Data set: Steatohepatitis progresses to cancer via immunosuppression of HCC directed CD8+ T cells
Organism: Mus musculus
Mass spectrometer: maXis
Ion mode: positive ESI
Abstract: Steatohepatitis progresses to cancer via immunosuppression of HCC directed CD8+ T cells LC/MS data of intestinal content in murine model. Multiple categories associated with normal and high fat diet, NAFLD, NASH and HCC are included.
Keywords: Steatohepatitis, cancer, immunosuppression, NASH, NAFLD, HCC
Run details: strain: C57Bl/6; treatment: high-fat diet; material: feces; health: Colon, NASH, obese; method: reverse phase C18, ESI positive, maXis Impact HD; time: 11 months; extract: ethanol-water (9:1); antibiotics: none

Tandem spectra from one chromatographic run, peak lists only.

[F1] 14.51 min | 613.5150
613.514 / 100%
611.496 / 22%
611.383 / 6%
611.176 / 5%
216.923 / 5%
514.429 / 5%
447.985 / 4%
611.335 / 4%
478.843 / 4%
611.868 / 4%
226.954 / 4%
269.991 / 3%
446.930 / 3%
473.412 / 3%
263.156 / 3%
308.904 / 3%
389.240 / 3%
472.491 / 3%
610.651 / 3%
135.117 / 3%
238.914 / 3%
468.355 / 3%
197.127 / 3%
233.112 / 3%
97.102 / 2%
124.088 / 2%
158.963 / 2%
181.066 / 2%

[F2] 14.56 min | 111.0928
111.092 / 100%
88.005 / 14%
107.012 / 9%
109.019 / 7%

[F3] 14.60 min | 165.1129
165.111 / 100%
124.089 / 37%
148.089 / 21%
149.083 / 16%
138.120 / 12%
107.058 / 12%
120.079 / 12%
124.113 / 9%
83.064 / 9%
85.053 / 8%
125.071 / 8%
126.130 / 8%
81.043 / 7%
135.106 / 7%
126.086 / 6%
132.086 / 6%
150.121 / 6%

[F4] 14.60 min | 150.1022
150.101 / 100%
80.947 / 12%
82.945 / 12%
134.098 / 9%
124.088 / 8%
137.097 / 8%
105.050 / 8%
133.076 / 7%

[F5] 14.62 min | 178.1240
178.122 / 100%
119.048 / 6%
160.073 / 4%
107.966 / 3%
162.124 / 3%
91.057 / 3%
134.070 / 2%
161.099 / 2%
136.085 / 2%

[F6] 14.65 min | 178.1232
178.123 / 100%
119.050 / 16%
91.055 / 4%
121.078 / 3%
161.103 / 3%
135.922 / 2%
110.086 / 2%
159.082 / 2%
135.087 / 2%
137.094 / 2%

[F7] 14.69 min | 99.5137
88.007 / 100%
97.011 / 91%
89.007 / 16%
98.011 / 13%
92.952 / 12%

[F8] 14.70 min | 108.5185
98.014 / 100%
97.012 / 49%
98.955 / 26%
87.002 / 22%
106.016 / 22%
96.014 / 17%
98.942 / 12%

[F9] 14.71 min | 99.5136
97.011 / 100%
88.006 / 39%
98.007 / 17%
79.000 / 10%
89.002 / 8%
96.010 / 8%
93.002 / 6%
87.006 / 5%
83.998 / 5%
85.999 / 4%
74.944 / 4%
88.967 / 4%
90.999 / 4%
92.948 / 2%

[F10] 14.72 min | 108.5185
87.006 / 100%
96.010 / 96%
98.016 / 47%
97.011 / 20%
86.009 / 18%
77.999 / 16%
106.014 / 15%
88.005 / 14%
105.016 / 10%
89.011 / 8%
83.000 / 7%
92.935 / 7%
99.005 / 6%
95.011 / 5%
97.946 / 5%
77.003 / 4%
99.948 / 3%

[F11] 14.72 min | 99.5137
97.011 / 100%
88.006 / 46%
96.011 / 36%
87.005 / 33%
89.005 / 9%
98.008 / 8%
92.952 / 6%
90.948 / 5%
79.002 / 5%
89.951 / 4%
74.939 / 3%
79.999 / 3%
83.996 / 3%
97.096 / 2%

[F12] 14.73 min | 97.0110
87.007 / 100%
86.009 / 37%
83.002 / 14%
78.002 / 13%
90.954 / 7%

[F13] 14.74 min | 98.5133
96.010 / 100%
87.005 / 87%
97.011 / 29%
88.007 / 13%
86.008 / 9%
78.000 / 8%
90.948 / 5%
89.005 / 4%
77.949 / 3%
79.003 / 3%
90.010 / 2%
77.003 / 2%
83.001 / 2%
86.028 / 2%
96.064 / 2%

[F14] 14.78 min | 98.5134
96.011 / 100%
87.006 / 72%
86.008 / 8%
78.001 / 8%
97.010 / 7%
95.011 / 5%
90.949 / 4%
88.025 / 3%
88.007 / 3%

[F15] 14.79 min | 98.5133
96.011 / 100%
87.006 / 90%
95.012 / 11%
97.011 / 10%
88.006 / 8%
86.008 / 8%
78.000 / 5%
90.952 / 3%

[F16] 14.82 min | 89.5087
87.006 / 100%
86.007 / 8%
78.001 / 7%
88.004 / 3%

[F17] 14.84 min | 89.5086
87.006 / 100%
86.008 / 8%
77.999 / 4%
77.003 / 3%

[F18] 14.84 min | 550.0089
526.993 / 100%
527.491 / 25%
538.499 / 21%
115.962 / 17%
526.003 / 12%
526.949 / 11%
528.997 / 10%
133.970 / 8%
545.961 / 8%
113.963 / 6%
321.931 / 6%
247.931 / 6%
74.933 / 5%
538.993 / 5%
526.521 / 5%
541.007 / 5%
537.000 / 4%
364.717 / 4%
537.495 / 4%
539.495 / 4%
365.818 / 4%
534.256 / 4%
441.505 / 4%
527.145 / 4%
527.995 / 4%
483.965 / 3%
498.338 / 3%
520.633 / 3%

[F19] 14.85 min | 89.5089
87.006 / 100%
86.008 / 11%
78.000 / 8%
88.007 / 3%

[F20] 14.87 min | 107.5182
93.022 / 100%
86.008 / 54%
95.014 / 27%
84.019 / 15%
91.880 / 10%
105.030 / 8%
96.010 / 8%
87.006 / 7%
86.977 / 7%
97.994 / 7%
102.010 / 6%
93.084 / 5%
93.056 / 4%

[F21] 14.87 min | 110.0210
87.006 / 100%
96.011 / 90%
99.014 / 40%
78.000 / 14%
86.008 / 10%
95.014 / 9%
105.016 / 9%
98.015 / 6%
99.950 / 4%
106.017 / 4%
110.021 / 4%
90.948 / 4%
108.018 / 3%
88.006 / 2%
97.013 / 2%
77.003 / 2%
107.021 / 2%

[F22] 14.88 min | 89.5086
87.006 / 100%
86.008 / 13%
78.002 / 4%

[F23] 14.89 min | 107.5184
86.007 / 100%
93.022 / 75%
95.012 / 66%
84.022 / 18%
96.012 / 14%
86.112 / 12%
82.984 / 11%

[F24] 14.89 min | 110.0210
87.006 / 100%
96.010 / 82%
99.014 / 38%
98.016 / 10%
78.001 / 9%
86.008 / 8%
105.015 / 7%
95.013 / 6%
99.949 / 5%
110.020 / 2%
108.021 / 2%
90.949 / 2%
97.012 / 2%

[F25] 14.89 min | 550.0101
526.994 / 100%
527.492 / 27%
115.961 / 25%
133.971 / 19%
527.998 / 12%
526.512 / 9%
184.950 / 9%
321.928 / 8%
525.992 / 8%
538.487 / 6%
480.990 / 5%
229.921 / 5%
527.420 / 5%
202.967 / 4%
151.979 / 4%
529.002 / 4%
539.012 / 4%
537.009 / 4%
247.934 / 4%
515.482 / 4%
250.914 / 3%
248.260 / 3%
372.806 / 3%
175.990 / 3%
354.833 / 3%
470.979 / 3%
526.742 / 3%
545.940 / 3%

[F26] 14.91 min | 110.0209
87.006 / 100%
96.011 / 77%
99.014 / 36%
78.000 / 11%
105.016 / 11%
86.008 / 8%
97.012 / 7%
108.019 / 6%
99.949 / 6%
98.016 / 6%
95.013 / 5%
90.949 / 3%
110.021 / 3%
82.999 / 3%
88.007 / 3%

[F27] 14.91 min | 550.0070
526.992 / 100%
527.492 / 28%
115.960 / 21%
133.971 / 11%
538.501 / 10%
113.964 / 6%
246.919 / 6%
525.992 / 5%
527.994 / 5%
526.902 / 5%
536.997 / 5%
433.943 / 4%
119.956 / 4%
539.500 / 4%
254.969 / 4%
487.723 / 4%
131.978 / 3%
151.988 / 3%
321.923 / 3%
355.194 / 3%
250.910 / 3%
526.489 / 3%
451.956 / 3%
524.974 / 3%
185.949 / 3%
256.988 / 3%
539.006 / 3%
523.953 / 3%

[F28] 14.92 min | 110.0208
87.006 / 100%
96.011 / 79%
99.014 / 46%
78.001 / 11%
98.016 / 11%
105.017 / 9%
86.008 / 8%
95.013 / 7%
90.948 / 5%
107.019 / 4%
108.019 / 3%
106.015 / 3%
90.012 / 2%
97.010 / 2%

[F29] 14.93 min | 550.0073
526.993 / 100%
527.490 / 19%
115.960 / 18%
133.971 / 15%
538.501 / 12%
526.001 / 7%
526.497 / 6%
247.929 / 5%
528.987 / 5%
95.012 / 4%
470.987 / 4%
527.989 / 4%
151.980 / 3%
536.995 / 3%
74.934 / 3%
539.002 / 2%
517.995 / 2%
319.931 / 2%
436.691 / 2%
528.486 / 2%
453.958 / 2%
545.955 / 2%

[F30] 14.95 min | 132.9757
113.963 / 100%
86.097 / 92%
121.031 / 21%
88.006 / 16%
112.020 / 15%
90.952 / 14%
109.021 / 13%
97.010 / 12%
108.991 / 12%
108.957 / 11%
120.020 / 11%
91.942 / 10%
84.964 / 9%
113.010 / 9%
121.965 / 9%
90.899 / 5%

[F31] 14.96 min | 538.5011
519.009 / 100%
509.999 / 85%
510.492 / 37%
498.497 / 35%
442.484 / 26%
519.507 / 24%
475.113 / 22%
507.490 / 22%
507.519 / 20%
506.888 / 18%
438.091 / 16%
525.936 / 15%
498.711 / 15%
280.884 / 14%
310.098 / 14%
366.230 / 14%
395.480 / 14%
417.112 / 14%
442.793 / 14%
324.874 / 13%
339.363 / 13%
467.316 / 13%
514.990 / 13%
358.871 / 13%
378.401 / 12%
495.448 / 12%
282.884 / 11%
361.321 / 11%

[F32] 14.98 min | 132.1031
113.965 / 100%
86.099 / 66%
90.949 / 62%
106.020 / 36%
100.945 / 35%
108.961 / 32%
98.008 / 27%
90.904 / 18%
96.010 / 16%
87.102 / 12%
88.983 / 12%
130.067 / 12%
88.006 / 12%
100.927 / 11%
122.021 / 11%
122.964 / 11%
99.000 / 10%
132.100 / 10%
115.961 / 10%
89.004 / 10%
91.966 / 10%
108.916 / 9%
93.023 / 8%
117.962 / 8%
92.904 / 8%
120.981 / 8%
126.969 / 8%
102.012 / 6%

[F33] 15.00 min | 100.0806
87.006 / 100%
96.010 / 55%
90.950 / 12%
98.010 / 6%
78.001 / 5%
88.025 / 4%
97.010 / 3%
100.077 / 2%
89.003 / 2%
88.006 / 2%

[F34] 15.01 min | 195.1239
173.984 / 100%
192.978 / 54%
135.044 / 52%
172.979 / 42%
155.976 / 41%
148.988 / 37%
170.970 / 34%
116.967 / 32%
152.932 / 29%
132.960 / 28%
150.967 / 23%
154.950 / 23%
154.966 / 22%
169.954 / 21%
111.981 / 20%
176.931 / 19%
144.952 / 18%
150.059 / 17%
150.089 / 17%
168.999 / 17%
108.074 / 16%
136.978 / 16%
163.917 / 16%
130.003 / 14%
164.978 / 14%
170.947 / 14%
85.947 / 13%
107.053 / 13%
